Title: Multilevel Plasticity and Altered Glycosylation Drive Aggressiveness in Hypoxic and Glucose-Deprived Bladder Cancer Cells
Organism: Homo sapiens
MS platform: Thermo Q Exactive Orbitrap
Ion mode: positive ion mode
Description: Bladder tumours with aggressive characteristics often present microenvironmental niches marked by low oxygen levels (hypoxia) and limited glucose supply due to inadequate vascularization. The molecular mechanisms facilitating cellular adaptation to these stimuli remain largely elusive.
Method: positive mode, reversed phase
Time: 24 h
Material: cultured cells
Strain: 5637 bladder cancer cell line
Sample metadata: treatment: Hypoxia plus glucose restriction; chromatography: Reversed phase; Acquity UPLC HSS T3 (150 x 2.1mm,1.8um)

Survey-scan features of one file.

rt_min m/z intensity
16.47 351.839 7.1e4
16.49 141.964 1.7e5
16.49 105.956 1.2e5
16.49 162.974 9.7e4
16.49 120.028 8.7e4
16.51 161.012 8.1e4
16.51 162.055 7.4e4
16.51 172.169 6.6e4
16.51 237.116 6.4e4
16.53 139.021 1.1e5
16.53 142.005 8.6e4
16.53 108.045 7.5e4
16.53 236.034 7.3e4
16.53 164.115 6.9e4
16.55 136.029 2.7e5
16.55 120.031 1.1e5
16.55 195.174 7.6e4
16.55 155.143 6.7e4
16.60 183.138 7.0e4
16.62 130.977 1.3e5
16.64 80.025 1.1e5
16.64 100.084 6.4e4
16.68 292.060 7.6e4
16.68 149.060 7.6e4
16.68 231.055 7.5e4
16.68 148.967 6.2e4
16.72 99.034 6.2e4
16.74 162.055 6.8e4
16.74 98.507 6.5e4
16.74 114.085 6.5e4
16.77 136.016 2.2e5
16.77 141.953 1.1e5
16.77 241.068 8.2e4
16.77 139.020 7.8e4
16.77 150.091 6.8e4
16.77 111.024 6.6e4
16.79 113.960 1.8e5
16.79 120.031 1.4e5
16.79 86.506 7.1e4
16.79 98.517 6.4e4
